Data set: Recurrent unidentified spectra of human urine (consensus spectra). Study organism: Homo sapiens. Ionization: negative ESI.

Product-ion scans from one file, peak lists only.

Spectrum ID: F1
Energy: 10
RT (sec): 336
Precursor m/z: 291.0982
mass  Relative intensity
291.098  100
247.108  4

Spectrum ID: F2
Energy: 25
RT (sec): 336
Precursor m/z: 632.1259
mass  Relative intensity
534.157  100
96.959  50
290.087  41
535.160  16
87.007  6
111.019  5
291.090  3

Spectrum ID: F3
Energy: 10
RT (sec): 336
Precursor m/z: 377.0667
mass  Relative intensity
96.960  100
377.066  3

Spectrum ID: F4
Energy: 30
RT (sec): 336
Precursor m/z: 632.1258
mass  Relative intensity
290.087  100
96.959  87
534.157  73
87.007  30
111.019  22
535.160  13
291.091  8
422.129  8
170.044  6
142.050  4

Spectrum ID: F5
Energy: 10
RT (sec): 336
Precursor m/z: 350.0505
mass  Relative intensity
350.050  100
178.018  3
270.044  1

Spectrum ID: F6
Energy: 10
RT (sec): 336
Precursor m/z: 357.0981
mass  Relative intensity
96.960  100

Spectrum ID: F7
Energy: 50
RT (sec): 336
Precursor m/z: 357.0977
mass  Relative intensity
96.959  100
79.956  3

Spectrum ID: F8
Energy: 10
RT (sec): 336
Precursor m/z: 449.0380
mass  Relative intensity
449.037  100
96.959  7
351.039  2
431.095  1
329.088  1
254.856  1
358.906  1

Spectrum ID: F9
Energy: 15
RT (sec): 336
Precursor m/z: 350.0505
mass  Relative intensity
350.050  100
135.006  3
306.060  3
178.018  3
270.044  2
197.007  1
218.044  1
153.017  1
190.048  1
116.017  1

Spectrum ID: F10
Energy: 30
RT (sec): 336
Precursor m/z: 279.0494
mass  Relative intensity
151.040  100
59.014  11
136.016  10
211.061  10
216.010  7
149.061  5
79.957  5
145.062  4

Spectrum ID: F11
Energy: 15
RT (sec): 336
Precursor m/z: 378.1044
mass  Relative intensity
310.116  100
378.104  16

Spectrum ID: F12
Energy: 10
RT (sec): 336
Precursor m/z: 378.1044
mass  Relative intensity
378.104  100
310.116  96

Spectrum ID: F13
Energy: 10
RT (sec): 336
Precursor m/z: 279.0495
mass  Relative intensity
211.061  100
279.049  67
151.040  8
216.010  7
219.028  5
217.048  4
215.002  3

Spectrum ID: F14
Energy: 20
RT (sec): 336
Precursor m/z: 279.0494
mass  Relative intensity
211.061  100
151.040  95
216.010  17
149.061  5
145.062  5
59.014  5
215.002  4
215.093  3

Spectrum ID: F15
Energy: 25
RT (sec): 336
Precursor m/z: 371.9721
mass  Relative intensity
242.013  100
292.014  12
195.052  7
162.056  3

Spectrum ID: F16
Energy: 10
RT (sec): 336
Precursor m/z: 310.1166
mass  Relative intensity
310.116  100
178.073  1

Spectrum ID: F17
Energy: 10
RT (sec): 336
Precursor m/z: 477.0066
mass  Relative intensity
477.005  100
242.013  23
212.002  5

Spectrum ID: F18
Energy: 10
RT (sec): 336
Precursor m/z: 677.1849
mass  Relative intensity
338.087  100
339.091  10

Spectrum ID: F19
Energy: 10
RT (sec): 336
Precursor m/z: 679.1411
mass  Relative intensity
212.002  100
291.959  22
425.012  21

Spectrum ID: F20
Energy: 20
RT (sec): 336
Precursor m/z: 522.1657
mass  Relative intensity
96.959  100
424.714  23
441.717  9
423.716  4
357.064  4
422.715  3

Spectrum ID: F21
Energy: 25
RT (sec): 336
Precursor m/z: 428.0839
mass  Relative intensity
88.987  100
96.959  20
330.841  12
113.023  10
338.087  10
232.874  9
60.992  7
360.069  5
264.920  3
175.024  3

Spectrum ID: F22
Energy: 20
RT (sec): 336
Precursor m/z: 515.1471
mass  Relative intensity
212.002  100

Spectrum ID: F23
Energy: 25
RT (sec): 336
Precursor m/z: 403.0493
mass  Relative intensity
96.959  100
322.776  9

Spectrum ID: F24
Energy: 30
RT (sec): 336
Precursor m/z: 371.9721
mass  Relative intensity
242.013  100
162.056  13
292.014  10
79.957  4
195.052  3

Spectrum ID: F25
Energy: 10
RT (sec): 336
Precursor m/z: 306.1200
mass  Relative intensity
306.119  100
216.930  37
270.828  21
161.045  12
262.895  11
96.959  10
234.878  7
188.056  7
237.888  6
288.808  6
288.829  6
186.856  5
288.969  4
260.114  3

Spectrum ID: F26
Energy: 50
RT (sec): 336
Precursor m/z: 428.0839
mass  Relative intensity
88.987  100
96.959  51
232.874  28
60.992  26
162.055  14
152.917  14
148.909  9
161.047  7
250.884  6
85.028  5
176.903  5
59.013  4
118.898  3
268.814  3

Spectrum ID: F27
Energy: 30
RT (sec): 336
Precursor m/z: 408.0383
mass  Relative intensity
242.013  100
162.056  5

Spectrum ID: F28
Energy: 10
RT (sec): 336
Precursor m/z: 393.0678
mass  Relative intensity
393.067  100
333.029  1

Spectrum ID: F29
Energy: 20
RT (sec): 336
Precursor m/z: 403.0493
mass  Relative intensity
96.959  100
322.776  10
305.081  3

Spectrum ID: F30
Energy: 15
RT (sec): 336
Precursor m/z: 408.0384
mass  Relative intensity
242.013  100
364.047  8
